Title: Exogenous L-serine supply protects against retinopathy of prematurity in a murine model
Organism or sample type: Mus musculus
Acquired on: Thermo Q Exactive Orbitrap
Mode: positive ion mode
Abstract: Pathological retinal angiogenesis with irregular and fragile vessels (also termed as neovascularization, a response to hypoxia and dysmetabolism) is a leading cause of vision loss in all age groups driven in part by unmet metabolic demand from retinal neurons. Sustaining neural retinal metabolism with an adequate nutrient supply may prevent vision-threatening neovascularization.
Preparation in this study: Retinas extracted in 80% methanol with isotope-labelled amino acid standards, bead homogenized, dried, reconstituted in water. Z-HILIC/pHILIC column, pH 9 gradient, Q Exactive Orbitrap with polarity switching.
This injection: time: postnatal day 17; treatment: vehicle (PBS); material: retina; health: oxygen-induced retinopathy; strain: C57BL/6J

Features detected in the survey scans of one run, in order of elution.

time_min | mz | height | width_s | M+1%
16.89 | 102.128 | 4.9e4 | 111 | -
16.92 | 199.008 | 6.5e4 | 212 | -
16.92 | 306.851 | 2.2e4 | 44 | -
16.94 | 166.020 | 2.2e4 | 250 | -
16.96 | 103.955 | 6.2e4 | 8 | -
17.05 | 243.143 | 1.1e5 | 11 | 16
17.21 | 103.955 | 6.8e4 | 14 | -
17.21 | 336.914 | 3.1e4 | 14 | -
17.26 | 90.092 | 1.1e5 | 57 | -
17.26 | 105.954 | 3.4e4 | 22 | -
17.40 | 188.115 | 8.2e4 | 10 | 18
17.40 | 375.223 | 3.9e4 | 11 | 17
17.40 | 117.102 | 2.4e4 | 202 | -
17.42 | 116.002 | 5.9e4 | 131 | -
17.47 | 122.027 | 2.2e4 | 29 | -
17.49 | 164.073 | 4.0e4 | 29 | -
17.51 | 103.955 | 6.8e4 | 8 | -
17.63 | 144.950 | 2.4e4 | 14 | -
17.65 | 103.955 | 7.3e4 | 12 | -
17.70 | 145.013 | 2.2e4 | 14 | -
17.77 | 74.072 | 5.4e4 | 21 | -
17.77 | 164.128 | 3.0e4 | 21 | -
17.79 | 255.097 | 4.8e4 | 24 | -
17.81 | 123.055 | 9.7e4 | 20 | -
17.81 | 103.955 | 7.3e4 | 11 | -
17.81 | 144.950 | 2.4e4 | 29 | -
17.84 | 104.126 | 4.3e4 | 7 | -
17.86 | 104.088 | 1.1e5 | 6 | -
17.90 | 104.126 | 8.1e4 | 8 | -
17.99 | 419.314 | 2.3e4 | 211 | -
17.99 | 78.346 | 2.2e4 | 15 | -
18.01 | 263.082 | 2.9e4 | 79 | -
18.01 | 157.237 | 2.2e4 | 11 | -
18.03 | 235.912 | 1.6e5 | 143 | -
18.03 | 122.071 | 5.6e4 | 39 | -
18.03 | 182.083 | 3.0e4 | 6 | -
18.03 | 241.031 | 2.4e4 | 112 | -
18.06 | 263.037 | 8.2e4 | 265 | -
18.06 | 147.010 | 6.4e4 | 47 | -
18.06 | 240.000 | 3.2e4 | 240 | -
18.06 | 69.883 | 2.2e4 | 15 | -
18.08 | 104.399 | 5.1e4 | 19 | -
18.08 | 349.073 | 4.3e4 | 265 | -
18.08 | 206.120 | 2.4e4 | 21 | -
18.08 | 221.798 | 2.4e4 | 27 | -
18.08 | 299.963 | 2.3e4 | 23 | -
18.10 | 233.914 | 1.7e5 | 146 | -
18.10 | 105.954 | 7.3e4 | 35 | -
18.10 | 237.910 | 3.6e4 | 82 | -
18.10 | 84.576 | 3.4e4 | 18 | -
18.10 | 88.446 | 2.7e4 | 10 | -
18.10 | 310.131 | 2.4e4 | 13 | -
18.10 | 145.013 | 2.4e4 | 55 | -
18.10 | 133.979 | 2.3e4 | 15 | -
18.10 | 190.050 | 2.2e4 | 32 | -
18.12 | 224.130 | 1.0e5 | 23 | -
18.12 | 265.111 | 9.9e4 | 38 | -
18.12 | 78.347 | 3.2e4 | 10 | -
18.12 | 88.446 | 2.8e4 | 15 | -
18.12 | 100.633 | 2.3e4 | 18 | -
18.12 | 133.978 | 2.2e4 | 14 | -
18.14 | 123.040 | 6.3e4 | 200 | -
18.14 | 247.108 | 4.2e4 | 89 | -
18.14 | 316.978 | 3.8e4 | 52 | -
18.14 | 235.060 | 3.7e4 | 265 | -
18.14 | 104.400 | 3.5e4 | 13 | -
18.14 | 84.576 | 3.5e4 | 18 | -
18.14 | 116.107 | 2.6e4 | 17 | -
18.14 | 240.997 | 2.2e4 | 39 | -
18.16 | 103.814 | 4.1e4 | 21 | -
18.16 | 104.401 | 3.7e4 | 14 | -
18.16 | 187.126 | 2.5e4 | 40 | -
18.16 | 148.096 | 2.3e4 | 23 | -
18.18 | 144.950 | 2.4e4 | 31 | -
18.21 | 103.815 | 5.2e4 | 13 | -
18.23 | 78.347 | 3.6e4 | 17 | -
18.23 | 84.577 | 2.8e4 | 23 | -
18.25 | 144.047 | 2.5e4 | 35 | -
18.25 | 277.088 | 2.3e4 | 235 | -
18.27 | 175.118 | 4.5e4 | 84 | -
18.27 | 152.091 | 3.9e4 | 102 | -
18.27 | 220.925 | 3.2e4 | 266 | -
18.27 | 120.065 | 2.2e4 | 32 | -
18.29 | 182.084 | 3.2e4 | 19 | -
18.31 | 277.981 | 2.7e4 | 183 | -
18.40 | 451.118 | 5.5e4 | 8 | -
18.40 | 473.100 | 3.6e4 | 9 | -
18.62 | 103.955 | 4.7e4 | 12 | -
18.64 | 130.933 | 2.9e4 | 141 | -
18.73 | 104.126 | 2.1e5 | 19 | -
18.73 | 109.076 | 1.0e5 | 41 | 7
18.78 | 126.102 | 2.0e5 | 41 | -
18.78 | 221.149 | 2.3e4 | 16 | -
18.85 | 118.086 | 5.0e4 | 53 | -
18.89 | 337.898 | 8.7e4 | 11 | -
18.89 | 156.076 | 5.0e4 | 121 | -
18.89 | 342.853 | 2.2e4 | 11 | -
18.96 | 250.987 | 3.9e4 | 445 | -
18.98 | 104.088 | 1.0e5 | 5 | -
18.98 | 104.127 | 7.4e4 | 14 | -
